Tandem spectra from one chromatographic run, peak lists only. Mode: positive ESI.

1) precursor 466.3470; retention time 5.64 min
83.0486=5,
144.1019=8,
184.0713=4,
250.1734=5,
284.1370=5,
286.1478=4,
325.2255=4,
329.1500=5,
355.1702=4,
375.3049=7,
449.2651=6,
451.2221=5,
452.2269=5,
466.3513=100

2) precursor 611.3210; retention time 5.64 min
192.1086=21,
248.0930=90,
310.1200=25,
402.1275=17,
420.3516=35,
425.2799=26,
480.3678=16,
498.3806=33,
512.2349=26,
571.2757=100,
572.2871=23,
578.3269=30,
579.3212=45,
580.2851=18

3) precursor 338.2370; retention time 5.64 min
81.0686=8,
121.1022=6,
147.1192=7,
163.1467=6,
245.2254=7,
263.2383=13,
283.2616=29,
305.1381=10,
319.7042=100,
320.2019=58,
320.6996=9,
322.2740=88,
323.2642=28,
323.2870=8

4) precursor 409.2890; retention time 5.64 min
130.0503=20,
145.1029=20,
147.1149=29,
151.0757=65,
203.1063=100,
207.1358=22,
217.1204=70,
243.1445=22,
259.1701=23,
283.1754=23,
352.1140=22,
370.2055=23,
390.3300=25,
392.3123=31

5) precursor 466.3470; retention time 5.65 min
105.0759=5,
144.1015=10,
286.1441=8,
301.1587=5,
308.1439=7,
335.1706=6,
375.2992=5,
385.1266=5,
434.1905=7,
449.2641=5,
450.2801=8,
451.2314=8,
452.2180=8,
466.3469=100

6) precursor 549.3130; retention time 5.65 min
95.0501=87,
137.0582=37,
140.1062=45,
184.0730=39,
208.1721=53,
274.1414=38,
276.1549=38,
300.1588=35,
328.1571=32,
464.2064=100,
465.2065=31,
514.2581=28,
532.2818=39,
533.2654=33

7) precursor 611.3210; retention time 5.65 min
248.0901=18,
343.0949=14,
402.1229=18,
403.1361=21,
488.1539=21,
489.3688=16,
498.3688=20,
551.1155=24,
571.2767=100,
572.2913=15,
573.2628=16,
578.3253=62,
579.3347=26,
580.3487=19

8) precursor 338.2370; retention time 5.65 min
102.0911=10,
283.2634=100,
284.2668=14,
319.7030=66,
320.2035=35,
320.7064=7,
321.2029=3

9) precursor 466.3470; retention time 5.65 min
131.0864=7,
144.1022=7,
184.0719=9,
184.1251=8,
239.0986=7,
313.1453=8,
335.1923=8,
383.1747=11,
397.1842=8,
412.3306=7,
449.2678=8,
451.2679=13,
452.3322=18,
466.3457=100

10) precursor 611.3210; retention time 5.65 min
420.3366=51,
439.1035=63,
496.3683=53,
498.3700=50,
532.3126=74,
551.2651=79,
571.2180=76,
571.2646=99,
571.2960=100,
572.2844=89,
578.3242=87,
579.3324=74,
592.3402=62,
594.5174=78

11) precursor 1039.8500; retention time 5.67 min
86.0968=5,
124.9999=4,
184.0738=100,
185.0760=5,
502.3285=6,
520.3404=43,
521.3441=12,
522.3470=2

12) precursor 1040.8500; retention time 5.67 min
86.0966=5,
124.9992=3,
184.0736=100,
185.0769=6,
502.3303=7,
503.3349=2,
520.3401=38,
521.3432=14,
522.3448=3

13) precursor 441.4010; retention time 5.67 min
102.0924=2,
283.2628=39,
284.2653=11,
300.2892=14,
301.2939=2,
340.3216=100,
341.3244=35,
342.3290=4

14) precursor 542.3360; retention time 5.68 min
146.9824=23,
200.1651=2,
273.1584=3,
337.2733=24,
338.2732=4,
359.2577=11,
360.2568=2,
483.2460=100,
484.2503=24

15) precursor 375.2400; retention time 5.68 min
197.1328=23,
211.1455=27,
244.1903=64,
249.1630=100,
250.1696=44,
251.1810=37,
257.1309=21,
308.0586=44,
311.2941=42,
315.2343=26,
315.2512=26,
335.1611=65,
336.1657=21,
368.3500=78

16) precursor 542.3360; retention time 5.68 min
146.9807=19,
192.1018=3,
198.1814=5,
200.1614=4,
337.2741=30,
338.2758=8,
359.2538=14,
360.2747=4,
447.1704=3,
483.2469=100,
484.2517=27,
485.2603=6,
526.3405=3,
540.5108=3

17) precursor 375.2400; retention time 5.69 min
183.1180=39,
223.1385=38,
244.1938=48,
249.1633=74,
250.1687=77,
251.1739=61,
308.0480=41,
308.0626=57,
311.3087=35,
318.3170=36,
333.1548=48,
335.1661=100,
368.3464=67,
369.3568=41

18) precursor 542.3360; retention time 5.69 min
146.9811=30,
264.1148=4,
337.2739=29,
338.2737=9,
359.2545=7,
371.1987=4,
477.2116=4,
483.2491=100,
484.2525=30,
485.2572=4,
509.2716=4,
511.1733=4,
525.3381=4,
540.5196=4

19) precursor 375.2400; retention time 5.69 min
157.1026=29,
223.1479=24,
249.1596=49,
291.2104=25,
308.0555=40,
311.2981=43,
330.3143=38,
331.2571=30,
333.1510=31,
334.1652=34,
335.1653=100,
336.1752=44,
368.3575=49,
369.3550=32

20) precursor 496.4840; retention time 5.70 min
144.1003=1,
170.1543=9,
171.1571=1,
236.1494=7,
237.1513=1,
310.3107=1,
457.2309=3,
478.3529=9,
479.3557=3,
479.4492=1,
479.4716=1,
480.3642=1,
496.4842=100

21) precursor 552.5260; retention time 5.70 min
170.1529=6,
184.1692=100,
185.1740=9,
200.1658=6,
220.0399=6,
352.3212=11,
426.4018=6,
534.5083=6,
535.4842=17

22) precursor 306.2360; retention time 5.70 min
121.1081=15,
227.0337=16,
247.1383=21,
248.0918=100,
248.1019=43,
249.0955=16,
249.1664=26,
252.1348=20,
265.0721=16,
292.2549=17,
306.2378=20

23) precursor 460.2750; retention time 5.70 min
190.0932=10,
306.2794=24,
311.1960=12,
363.1695=13,
377.1852=12,
389.2221=11,
400.2759=13,
402.2122=11,
422.0926=12,
428.2775=11,
443.3092=10,
444.2938=16,
445.3317=12,
460.2717=100

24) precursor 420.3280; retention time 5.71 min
165.0911=38,
175.0753=6,
189.0898=8,
203.1073=7,
203.1784=4,
205.1226=9,
217.1230=100,
218.1260=7,
219.1381=7,
231.1379=20,
257.1532=12,
287.2007=5,
299.2014=7,
355.2633=6

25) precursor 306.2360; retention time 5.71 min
137.1319=46,
157.1020=41,
207.1223=31,
225.0151=30,
238.1092=46,
239.1138=39,
245.1214=51,
248.0893=98,
248.1450=32,
257.1174=100,
259.1172=28,
263.1834=39,
267.9749=49,
280.1400=42

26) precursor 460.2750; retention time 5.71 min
109.1071=34,
180.1104=40,
187.1149=36,
277.2071=36,
293.0778=47,
339.1558=44,
416.1173=35,
441.3057=66,
443.0876=48,
443.2862=47,
443.3034=34,
445.3279=41,
446.2160=45,
460.2817=100

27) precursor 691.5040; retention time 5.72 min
122.0582=43,
170.0610=57,
375.1868=100,
381.3613=30,
392.9825=61,
551.4944=40,
551.5238=36,
560.3580=45,
648.3336=40,
657.3848=29,
657.5197=29,
673.4346=37,
675.2680=30,
676.3875=44

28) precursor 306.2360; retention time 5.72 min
222.0375=48,
227.1086=40,
238.1095=100,
246.1225=39,
248.0904=78,
249.1648=36,
257.1093=45,
257.1233=42,
258.1283=41,
264.1771=36,
275.1248=45,
280.1323=36,
287.1777=44,
289.2019=43

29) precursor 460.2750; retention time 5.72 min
212.0758=30,
225.1242=31,
257.1585=45,
313.2172=32,
400.3798=40,
428.2795=33,
441.3098=100,
442.3027=67,
442.3844=33,
443.2754=47,
443.3081=34,
444.2335=40,
445.2731=46,
460.2739=36

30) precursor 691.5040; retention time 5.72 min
170.0620=30,
197.0760=55,
249.1079=35,
337.2236=24,
371.1451=41,
391.8701=27,
405.3143=35,
408.2410=23,
468.3787=23,
495.3136=27,
551.5038=100,
565.2385=24,
618.3000=27,
648.6561=27

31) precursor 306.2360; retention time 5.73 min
172.1040=33,
197.0972=70,
227.1126=64,
237.0812=31,
239.1118=40,
246.1386=33,
257.1191=37,
265.0699=50,
268.1323=31,
278.0789=55,
288.0897=50,
291.2240=73,
301.9214=38,
306.2405=100

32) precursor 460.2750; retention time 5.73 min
169.1432=24,
188.1292=40,
205.1614=39,
214.0488=25,
265.1693=27,
326.3416=24,
405.2841=28,
428.2554=25,
441.3046=100,
441.3301=58,
442.3033=69,
442.3270=90,
443.3014=65,
445.2054=30

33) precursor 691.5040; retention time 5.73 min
171.0685=48,
235.1040=49,
247.1495=100,
248.0918=49,
264.1584=79,
267.1066=50,
269.1619=52,
298.0845=85,
298.2726=56,
407.2919=94,
415.2144=47,
504.2527=62,
551.5040=56,
605.4303=75

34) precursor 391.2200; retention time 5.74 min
135.1160=8,
140.1068=8,
156.1054=17,
186.1155=18,
318.3127=8,
329.1336=8,
330.3098=12,
348.3296=43,
349.3281=8,
351.1602=29,
353.1606=13,
364.3213=69,
376.3193=100,
377.3293=9

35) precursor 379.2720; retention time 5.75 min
81.0680=37,
159.1182=38,
161.1346=39,
175.0741=44,
235.1460=38,
239.1871=44,
249.1635=57,
253.1945=100,
257.1545=86,
265.1936=48,
291.2126=39,
319.2277=72,
323.2362=43,
362.2865=38

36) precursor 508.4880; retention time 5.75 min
182.1534=7,
183.1545=1,
184.0634=2,
184.0765=1,
216.1358=1,
260.1493=1,
261.1637=1,
278.1542=1,
278.1652=1,
310.3047=1,
470.1605=1,
491.4608=1,
492.2547=1,
508.4835=100

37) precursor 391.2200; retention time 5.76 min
175.1113=53,
186.1148=24,
189.1262=27,
251.1804=16,
330.3097=33,
348.3253=44,
349.1422=24,
350.1554=23,
351.1606=83,
353.1603=14,
364.3217=75,
375.2984=22,
376.3203=100,
377.3363=19

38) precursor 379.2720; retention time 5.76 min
95.0888=91,
173.1219=72,
184.0648=72,
189.0840=71,
195.1163=69,
213.1679=98,
225.1605=82,
227.0323=85,
235.1508=78,
257.1919=84,
311.2930=100,
334.3559=78,
337.2094=69,
338.1497=87

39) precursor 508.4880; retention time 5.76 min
170.1563=1,
182.1543=9,
183.1586=1,
205.0924=1,
236.1497=1,
260.1634=1,
278.1624=1,
310.3150=1,
311.1158=1,
383.1367=1,
471.1651=1,
490.4827=1,
491.4525=1,
508.4836=100

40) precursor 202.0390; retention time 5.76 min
145.1037=66,
149.0993=70,
159.0815=100,
163.9963=73,
164.0647=62,
173.0988=55,
174.0927=36,
174.1069=68,
175.1123=35,
177.0901=40,
187.0433=41,
187.0783=50,
187.1155=74,
190.0940=58

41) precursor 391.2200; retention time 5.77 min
156.1058=19,
173.0937=20,
175.1100=100,
186.1122=25,
187.1121=25,
269.1888=23,
330.3190=26,
348.3279=54,
349.1442=48,
351.1599=61,
352.1679=23,
353.1714=34,
364.3194=79,
376.3204=100

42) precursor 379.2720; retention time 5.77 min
96.0442=81,
157.1022=82,
253.1587=59,
256.1712=63,
257.1444=74,
279.1200=82,
284.1639=100,
285.1804=67,
293.1112=81,
319.2220=98,
320.2327=97,
341.1782=96,
354.2426=78,
368.3476=95

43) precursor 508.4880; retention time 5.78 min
154.0923=1,
170.1562=2,
182.1533=14,
183.1523=1,
184.1695=13,
185.1773=2,
306.1017=2,
310.3068=5,
366.2969=1,
384.3992=2,
491.4667=1,
493.1709=1,
493.4688=2,
508.4808=100

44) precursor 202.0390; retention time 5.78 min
91.0525=32,
145.0961=30,
159.0789=75,
161.0133=45,
164.0002=77,
164.0584=100,
164.0692=78,
165.0667=34,
173.0964=28,
174.1038=78,
187.0336=42,
189.0877=34,
190.0891=32,
190.1002=29

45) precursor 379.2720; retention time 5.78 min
157.1003=56,
158.0967=100,
158.1072=59,
159.1195=82,
239.0273=79,
267.2060=62,
319.2202=88,
320.2631=83,
339.0455=56,
340.0901=52,
341.2243=67,
361.2866=54,
364.3270=53,
368.3586=75

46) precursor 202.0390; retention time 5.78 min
122.9733=100,
133.0993=46,
147.1128=51,
149.0955=52,
159.0766=61,
160.0883=77,
164.0013=50,
164.0576=69,
164.0685=65,
174.1106=51,
175.0740=59,
187.0392=52,
188.0823=83,
189.0694=45

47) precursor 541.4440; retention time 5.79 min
102.0912=2,
123.1166=5,
170.1538=14,
283.2634=19,
284.2673=5,
340.3212=100,
341.3245=33,
342.3272=4,
366.3353=4,
483.2477=2

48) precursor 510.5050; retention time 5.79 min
184.1698=10,
185.1717=1,
310.3094=1,
492.4901=1,
493.4745=1,
510.4997=100

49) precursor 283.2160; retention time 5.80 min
69.0713=43,
169.0985=41,
185.1375=47,
203.1050=48,
207.1216=36,
211.1434=41,
214.1120=55,
223.1475=100,
223.1891=43,
265.0823=50,
265.1552=65,
266.1603=37,
267.1764=37,
283.2200=71

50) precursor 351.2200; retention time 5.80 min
107.0889=47,
117.0668=40,
124.9997=42,
151.1080=35,
224.1505=30,
236.1527=49,
242.1214=42,
245.0380=42,
249.2279=30,
259.2027=46,
281.0513=31,
293.1832=33,
309.1609=30,
335.1737=100

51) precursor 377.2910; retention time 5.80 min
157.1014=100,
159.1192=93,
171.1139=27,
197.1274=34,
251.1805=35,
253.2002=23,
279.2104=26,
281.2320=23,
311.2922=55,
334.3029=29,
335.1678=79,
336.1685=52,
368.3576=37,
369.3515=43

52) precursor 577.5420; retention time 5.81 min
93.0700=65,
184.1710=62,
247.2540=60,
317.2111=67,
343.6849=64,
377.3216=83,
401.1986=100,
436.1732=83,
498.2834=73,
518.3141=68,
538.3213=74,
542.3248=78,
548.3189=65,
560.3577=80

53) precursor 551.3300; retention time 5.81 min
98.0627=28,
144.1007=39,
180.1389=28,
182.1552=100,
286.1421=36,
369.1859=43,
422.2195=35,
432.0520=31,
458.3122=60,
491.1595=29,
510.2200=28,
524.3287=55,
534.3065=35,
536.4643=40

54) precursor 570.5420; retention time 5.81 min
143.0805=30,
148.0843=25,
202.1720=28,
224.1098=38,
288.0728=29,
306.1195=29,
315.2038=29,
335.3747=27,
365.3415=100,
368.0906=39,
387.1225=36,
491.0564=48,
495.1336=29,
522.2736=23

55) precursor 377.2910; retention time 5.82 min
81.0772=52,
102.0901=52,
124.1126=74,
128.0685=48,
155.0822=58,
157.1018=77,
159.1174=58,
216.1366=47,
223.1419=47,
225.1592=71,
237.1631=48,
296.2500=100,
368.3478=48,
377.2892=94

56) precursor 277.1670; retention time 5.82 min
95.0829=22,
109.1028=22,
112.9713=52,
131.0046=35,
146.1027=36,
162.1073=54,
178.0838=22,
199.0256=31,
201.0540=54,
235.1580=24,
238.0623=100,
238.1263=24,
253.1357=47,
262.1122=27

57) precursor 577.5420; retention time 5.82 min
97.1047=32,
336.1428=32,
358.2274=73,
392.1678=47,
399.0969=30,
421.2161=42,
427.2830=100,
438.0939=37,
450.2782=35,
546.2905=43,
546.3337=28,
548.3287=40,
564.3033=30,
567.3747=35

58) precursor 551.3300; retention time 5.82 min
110.0732=36,
116.0043=34,
182.1517=100,
273.0634=24,
290.0707=24,
290.2657=29,
296.1705=25,
424.2105=21,
458.3047=38,
468.2949=22,
498.3501=28,
533.1988=24,
533.4794=31,
534.3254=21

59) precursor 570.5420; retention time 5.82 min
173.1605=15,
200.1651=25,
297.1453=21,
377.1676=25,
407.1359=23,
416.0188=59,
445.1399=14,
455.2573=14,
456.3474=23,
477.3046=23,
507.1896=17,
510.3169=17,
536.3873=15,
570.5363=100

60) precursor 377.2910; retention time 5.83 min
102.0934=67,
113.0091=53,
120.0855=43,
140.1464=43,
149.1344=57,
170.1078=57,
197.1394=60,
229.0401=57,
293.2271=86,
303.2220=51,
335.1902=73,
336.1849=46,
349.2846=51,
377.2914=100

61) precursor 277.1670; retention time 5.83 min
148.1209=31,
159.1189=48,
161.1289=40,
165.1593=63,
177.1311=48,
181.1257=91,
187.0118=84,
201.0413=100,
220.0820=34,
220.1822=35,
241.1977=58,
246.1263=42,
261.0489=44,
262.2283=31

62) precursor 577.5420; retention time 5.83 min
125.0943=58,
135.1225=49,
158.0795=45,
244.0832=50,
265.2544=78,
275.1844=65,
318.0311=86,
328.2826=39,
382.2415=56,
406.1335=41,
426.4091=95,
516.3328=78,
532.1859=60,
546.3065=100

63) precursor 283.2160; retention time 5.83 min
138.9703=38,
155.0830=19,
182.0173=54,
204.1845=25,
212.1426=27,
213.1299=43,
234.1296=28,
234.1450=25,
242.0474=20,
254.0527=100,
265.1638=46,
266.1658=43,
268.1096=73,
281.0651=23

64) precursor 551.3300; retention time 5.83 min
124.0410=33,
140.9983=15,
182.1497=100,
290.0518=22,
292.0687=23,
353.1243=16,
443.1869=19,
448.1922=23,
458.3062=24,
467.2319=17,
470.1875=15,
483.2513=15,
520.2333=19,
535.4830=24

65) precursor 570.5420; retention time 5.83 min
188.1550=55,
223.0556=61,
261.2021=52,
274.1129=43,
332.1668=51,
333.1199=46,
375.2129=45,
412.2051=80,
447.2515=52,
476.4213=46,
503.1811=59,
552.3970=43,
553.2929=83,
554.3751=100

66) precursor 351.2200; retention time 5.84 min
156.9779=25,
170.9911=27,
178.9924=14,
183.0292=20,
185.0049=42,
199.0242=15,
225.0940=16,
239.0586=17,
279.0952=14,
279.1115=14,
281.1010=14,
331.1278=26,
333.1507=100,
334.1546=15

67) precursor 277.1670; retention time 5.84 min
91.0543=18,
95.0849=18,
170.9909=16,
173.1278=21,
177.1272=21,
201.0461=76,
203.1362=21,
220.0934=20,
239.1153=55,
251.0681=40,
251.1349=16,
261.1367=26,
264.2845=15,
277.1652=100

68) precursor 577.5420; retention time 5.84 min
107.0944=60,
182.1533=73,
254.1852=67,
272.1220=55,
318.2894=63,
326.2281=97,
355.1482=72,
360.0905=55,
409.1506=64,
488.1682=76,
517.3190=55,
544.3243=63,
561.4904=72,
575.8254=100

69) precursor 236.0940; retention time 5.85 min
196.0986=14,
206.0838=74,
221.1073=100,
222.1103=15

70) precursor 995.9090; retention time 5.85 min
236.1487=8,
480.3679=25,
481.3701=8,
498.3790=100,
499.3825=30,
500.3843=4

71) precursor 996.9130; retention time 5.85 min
236.1486=11,
480.3688=27,
481.3710=10,
498.3793=100,
499.3819=35,
500.3840=6

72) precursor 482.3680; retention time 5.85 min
84.0812=4,
130.0862=11,
144.1020=23,
145.1050=8,
176.1274=9,
222.1335=42,
223.1367=4,
337.2738=6,
394.3061=6,
437.3815=11,
438.3582=11,
466.3514=4,
480.3695=4,
482.3748=100

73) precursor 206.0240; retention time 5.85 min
122.9718=53,
164.0567=53,
165.0679=43,
166.0020=38,
166.9957=42,
167.0575=55,
167.0854=62,
177.0370=63,
179.0879=42,
189.0568=40,
191.0852=55,
192.0907=85,
194.1034=100,
195.0776=42

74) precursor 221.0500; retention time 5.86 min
72.0800=12,
176.1212=13,
176.1336=19,
179.0783=13,
181.1005=11,
193.0991=13,
195.1184=40,
203.0847=11,
205.1026=22,
206.0815=100,
206.1058=20,
207.0838=13,
210.1032=25,
219.0901=11

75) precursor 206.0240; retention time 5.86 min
159.1199=54,
165.9973=52,
166.0885=66,
167.0649=88,
167.0848=88,
177.0842=100,
180.0847=59,
190.0611=51,
191.0866=54,
192.0913=78,
193.1017=74,
194.1033=64,
195.0812=64,
200.2457=62

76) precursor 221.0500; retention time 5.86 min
84.0799=17,
125.0589=12,
176.1319=19,
181.0696=28,
181.0951=16,
195.1227=22,
197.1275=13,
206.0817=100,
206.1045=38,
206.1162=19,
207.0630=23,
207.1170=44,
208.1266=14,
210.1067=21

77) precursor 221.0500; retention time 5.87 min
96.9726=25,
165.0699=65,
183.1115=47,
183.1224=29,
193.0958=49,
195.0812=36,
195.1187=40,
196.0784=28,
196.1012=32,
206.0815=58,
206.1151=44,
207.0875=74,
208.1214=36,
210.1074=100

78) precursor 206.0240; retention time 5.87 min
122.9758=33,
124.9679=28,
151.0693=25,
165.9884=27,
166.0616=21,
166.0867=45,
167.0647=28,
179.0875=23,
189.0696=24,
191.0743=33,
191.0875=34,
192.0912=100,
193.0821=27,
193.1054=30

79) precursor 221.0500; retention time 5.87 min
105.0780=31,
141.9549=44,
163.0397=44,
165.1369=36,
181.1027=100,
189.0517=58,
192.1002=42,
193.0764=31,
194.1087=32,
195.1133=44,
206.0900=55,
206.1028=66,
207.1081=46,
210.1011=36

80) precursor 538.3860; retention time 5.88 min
144.1011=11,
162.1122=4,
170.1528=9,
184.1680=4,
236.1472=14,
260.1487=51,
261.1538=5,
278.1600=100,
279.1558=10,
279.1711=4,
340.3196=16,
478.3513=12,
496.3668=4,
497.2910=4

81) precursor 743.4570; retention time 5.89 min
184.0710=100,
234.0410=7,
308.2931=7,
385.1686=7,
506.1916=9,
600.5009=7,
601.5106=43,
602.5088=7,
602.5370=7,
603.5303=92,
604.5329=35,
683.3242=8,
683.3606=21,
743.4639=17

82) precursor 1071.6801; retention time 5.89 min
177.0995=3,
328.0079=3,
436.2811=4,
588.2405=5,
605.2549=6,
717.3036=4,
905.4041=3,
911.4185=4,
923.4135=3,
941.4127=6,
941.4468=7,
1053.4833=100,
1054.4852=56,
1055.4873=21

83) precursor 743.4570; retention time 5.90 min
184.0717=100,
313.2228=11,
492.1916=9,
600.5007=10,
601.5231=15,
603.5098=29,
603.5397=52,
604.5308=18,
605.5455=9,
621.4774=15,
622.5148=11,
683.3516=9,
710.3273=14,
727.4881=10

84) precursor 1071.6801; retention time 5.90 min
164.1124=6,
413.0698=6,
678.3139=8,
682.2963=9,
882.3937=10,
923.4171=5,
941.4164=8,
941.4504=6,
941.5527=5,
942.4629=10,
1035.4628=5,
1053.4907=100,
1054.4921=51,
1055.4840=18

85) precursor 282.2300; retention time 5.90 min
135.1238=33,
145.1017=31,
159.0792=35,
172.8621=37,
199.1495=86,
209.1340=74,
211.1490=30,
227.1397=42,
235.1477=36,
237.0991=32,
244.0688=32,
258.0409=42,
280.1423=49,
282.2270=100

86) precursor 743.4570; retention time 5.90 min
136.1476=16,
184.0735=100,
185.0755=13,
387.3142=14,
524.3404=14,
575.4880=15,
601.5217=27,
603.5128=22,
603.5410=72,
604.5387=12,
621.4703=30,
670.4975=13,
710.3277=16,
721.3958=15

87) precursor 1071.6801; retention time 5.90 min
480.5593=7,
519.0865=6,
543.2396=8,
554.3085=10,
605.2503=9,
717.3040=5,
911.4319=6,
923.4043=6,
941.4279=22,
1046.8405=12,
1053.4865=100,
1054.4901=63,
1055.4867=16,
1055.5321=6

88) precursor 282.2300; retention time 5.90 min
105.0683=27,
109.0228=100,
167.0887=42,
169.1030=32,
179.0909=48,
197.0963=26,
213.1764=30,
223.1500=28,
225.1109=31,
227.0955=37,
241.8902=36,
256.1338=41,
265.1525=37,
266.1531=36

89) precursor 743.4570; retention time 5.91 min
91.0513=11,
184.0644=24,
184.0741=100,
217.1253=13,
265.2425=13,
358.2611=13,
538.3718=22,
580.0566=11,
603.5247=61,
603.5416=25,
604.5485=23,
621.4816=16,
723.3876=21,
743.4659=14

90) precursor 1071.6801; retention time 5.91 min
430.0593=7,
538.1386=13,
554.3084=9,
571.2486=7,
605.2447=8,
717.3104=12,
882.3960=7,
923.4238=10,
941.4022=8,
941.4413=13,
1053.4885=100,
1054.4160=8,
1054.4872=51,
1055.4917=32

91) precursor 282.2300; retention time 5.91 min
167.0598=60,
172.0740=60,
180.0941=57,
183.0972=38,
214.8764=100,
225.1582=45,
226.0495=41,
229.1106=48,
243.0147=43,
247.1567=38,
251.0801=40,
255.1102=38,
257.0815=41,
265.1518=54

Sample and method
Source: Lecanicillium psalliotae
Mass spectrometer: Xevo TQ MS
Run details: medium: oats; strain: H35
Data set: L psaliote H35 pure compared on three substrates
